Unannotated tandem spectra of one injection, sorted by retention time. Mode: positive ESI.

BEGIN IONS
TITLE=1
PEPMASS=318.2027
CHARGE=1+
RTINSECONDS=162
81.0705 33
121.1028 28
145.1029 27
160.1352 31
163.1115 35
245.1385 25
283.1589 24
300.1953 999
301.1679 32
301.1985 271
END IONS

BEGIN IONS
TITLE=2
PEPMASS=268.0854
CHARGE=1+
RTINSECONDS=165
171.0326 49
189.0432 45
209.0482 44
227.0588 444
228.0622 50
245.0695 999
246.0728 128
251.0390 49
263.0800 491
264.0834 64
END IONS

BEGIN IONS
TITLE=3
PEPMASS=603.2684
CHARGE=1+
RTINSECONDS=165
227.0585 170
228.0618 17
245.0694 830
246.0726 96
263.0799 463
264.0833 50
397.1536 12
415.1635 999
416.1667 235
417.1677 30
END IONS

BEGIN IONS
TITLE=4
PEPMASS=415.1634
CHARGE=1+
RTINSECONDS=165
171.0328 16
189.0431 20
209.0480 26
227.0586 291
228.0620 31
245.0694 999
246.0727 115
263.0799 629
264.0833 77
415.1634 378
END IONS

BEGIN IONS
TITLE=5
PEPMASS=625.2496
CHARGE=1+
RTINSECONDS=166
211.0940 185
249.0406 287
267.0514 964
268.0547 105
285.0610 45
437.1455 999
438.1488 236
439.1522 36
455.1440 45
457.1344 42
END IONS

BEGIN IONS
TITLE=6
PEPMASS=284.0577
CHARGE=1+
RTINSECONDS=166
90.9481 28
187.0051 70
195.0991 132
225.0205 64
243.0309 87
245.0694 47
261.0417 999
262.0445 157
263.0799 28
279.0522 44
END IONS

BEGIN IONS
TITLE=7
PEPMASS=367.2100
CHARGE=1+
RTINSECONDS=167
194.1152 54
195.1021 48
208.1340 23
291.1596 31
333.2140 26
349.2057 62
349.2526 28
350.2341 39
351.2249 40
367.2094 999
END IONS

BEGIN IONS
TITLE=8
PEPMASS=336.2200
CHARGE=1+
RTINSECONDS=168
176.0706 25
272.2001 20
286.0259 15
290.2110 24
297.0618 27
300.1954 77
306.2051 19
318.2060 388
319.2097 109
336.2168 999
END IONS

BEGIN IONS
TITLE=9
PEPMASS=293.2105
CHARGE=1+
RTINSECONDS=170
81.0704 556
93.0703 327
95.0860 366
105.0702 459
107.0858 566
133.1012 380
145.1030 300
147.1167 285
275.2003 999
276.2031 298
END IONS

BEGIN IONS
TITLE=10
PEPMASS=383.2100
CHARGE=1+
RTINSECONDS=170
83.0497 51
122.0966 41
140.0682 999
140.1067 61
158.1175 47
284.1854 55
347.2329 49
365.1940 83
365.2438 184
366.2499 48
END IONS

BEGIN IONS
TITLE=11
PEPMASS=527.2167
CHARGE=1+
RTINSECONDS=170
140.0682 190
239.0951 559
257.1055 416
265.0745 142
283.0850 821
284.0934 166
301.0954 999
302.0982 163
319.1061 383
527.2159 677
END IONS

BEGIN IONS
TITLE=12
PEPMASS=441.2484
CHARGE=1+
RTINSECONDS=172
112.0872 32
118.0876 19
140.0679 48
269.1395 17
299.1481 9
317.1142 53
397.1822 20
423.2433 15
424.2673 70
441.2464 999
END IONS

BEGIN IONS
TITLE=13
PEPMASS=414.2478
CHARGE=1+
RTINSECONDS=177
125.0978 99
154.1247 101
172.1331 107
180.1382 225
198.1487 999
199.1520 147
210.1123 247
228.1228 247
270.2058 95
368.2429 302
END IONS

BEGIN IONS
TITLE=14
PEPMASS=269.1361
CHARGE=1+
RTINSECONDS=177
81.0713 144
95.0871 161
186.2246 399
229.0786 674
237.1138 999
238.1172 135
245.0473 205
246.0547 228
247.0853 320
252.1644 155
END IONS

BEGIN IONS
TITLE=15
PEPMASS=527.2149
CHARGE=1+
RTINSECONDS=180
140.0700 128
255.0928 22
257.1102 29
283.0848 340
284.0930 32
299.0625 41
301.0955 999
302.0989 155
319.1060 69
527.2138 205
END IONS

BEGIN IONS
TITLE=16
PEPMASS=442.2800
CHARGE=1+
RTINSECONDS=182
116.0709 44
118.0873 32
140.0685 55
269.1356 185
283.1517 135
307.1555 31
407.2419 54
424.2668 515
425.2698 190
442.2816 999
END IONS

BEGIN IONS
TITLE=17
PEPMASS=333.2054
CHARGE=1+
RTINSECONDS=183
107.0858 150
203.1430 152
213.1273 276
231.1378 999
232.1408 188
269.1896 176
277.1432 767
278.1464 161
287.2052 164
315.1950 210
END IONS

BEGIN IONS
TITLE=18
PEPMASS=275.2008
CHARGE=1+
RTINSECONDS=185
91.0547 153
95.0859 221
105.0703 293
107.0859 163
119.0857 238
133.1012 263
147.1167 261
151.0390 155
231.1376 211
275.2048 999
END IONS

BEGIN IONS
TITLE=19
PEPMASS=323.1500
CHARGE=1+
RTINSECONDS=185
93.0703 26
153.1385 49
206.1175 25
288.1952 113
289.1840 41
305.1793 26
305.2220 41
306.2058 676
307.2135 67
323.1466 999
END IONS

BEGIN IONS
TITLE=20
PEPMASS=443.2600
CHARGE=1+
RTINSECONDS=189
93.0712 31
109.1026 30
118.0865 95
140.0701 59
241.0785 49
258.1709 70
259.0850 182
260.0917 37
277.0958 135
443.2615 999
END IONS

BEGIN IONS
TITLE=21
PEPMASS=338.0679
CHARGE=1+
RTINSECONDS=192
269.0469 67
271.0626 78
275.0573 78
279.0311 214
297.0417 999
298.0448 189
299.0796 121
315.0522 731
316.0554 135
317.0906 93
END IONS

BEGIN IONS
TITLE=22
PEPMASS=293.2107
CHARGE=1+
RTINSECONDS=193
81.0704 490
93.0703 442
95.0496 486
95.0859 521
105.0702 919
137.0961 382
151.1117 444
234.1850 430
275.2000 999
276.1988 433
END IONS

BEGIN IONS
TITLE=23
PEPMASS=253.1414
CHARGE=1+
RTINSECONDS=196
79.0548 150
81.0704 236
93.0704 181
95.0859 244
107.0859 172
119.0859 160
121.1013 155
193.0858 221
195.1376 161
253.1453 999
END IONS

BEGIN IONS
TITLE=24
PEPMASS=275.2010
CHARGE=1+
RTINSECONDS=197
81.0704 186
93.0703 176
95.0860 221
105.0702 260
119.0857 252
121.1013 194
133.1012 240
147.1167 287
257.1898 158
275.2046 999
END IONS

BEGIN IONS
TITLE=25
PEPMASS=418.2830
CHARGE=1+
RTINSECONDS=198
86.0615 200
93.0713 29
132.0673 999
133.0695 56
136.0620 34
170.1178 34
173.1198 26
232.1543 48
304.1760 39
418.2814 98
END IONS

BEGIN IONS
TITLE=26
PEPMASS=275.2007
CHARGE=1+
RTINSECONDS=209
93.0703 272
95.0860 269
105.0702 270
119.0858 267
121.1013 247
133.1012 339
135.1169 223
147.1167 329
229.1588 358
275.2047 999
END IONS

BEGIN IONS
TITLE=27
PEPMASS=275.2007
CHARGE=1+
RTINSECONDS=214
95.0859 241
105.0702 253
119.0857 228
121.1013 381
123.0805 346
133.1012 255
147.1167 260
213.1638 224
231.1741 463
275.2047 999
END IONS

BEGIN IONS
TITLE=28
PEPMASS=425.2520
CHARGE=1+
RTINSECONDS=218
81.0704 7
95.0860 8
130.0498 8
140.0681 10
148.0604 11
269.1356 15
335.2196 8
385.1922 8
408.3130 9
425.2512 999
END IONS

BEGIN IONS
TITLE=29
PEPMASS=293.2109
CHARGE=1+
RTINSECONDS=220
81.0705 666
93.0703 543
95.0496 513
95.0860 697
107.0859 592
109.1015 469
133.1012 501
151.1117 746
275.2000 999
277.2159 712
END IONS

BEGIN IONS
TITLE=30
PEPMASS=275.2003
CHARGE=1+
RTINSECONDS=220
81.0705 656
93.0704 708
95.0860 746
105.0703 933
107.0859 599
119.0858 818
121.1014 678
133.1013 999
147.1169 800
229.1588 781
END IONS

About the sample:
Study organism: Homo sapiens
MS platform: Q Exactive
Preparation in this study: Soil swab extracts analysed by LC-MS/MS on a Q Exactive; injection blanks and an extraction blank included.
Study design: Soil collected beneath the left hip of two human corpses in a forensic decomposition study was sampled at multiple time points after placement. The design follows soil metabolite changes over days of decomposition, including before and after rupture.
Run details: time: 16 days since placement; material: soil beneath corpse left hip; treatment: corpse decomposition; setting: pine forest; health: post rupture
Study: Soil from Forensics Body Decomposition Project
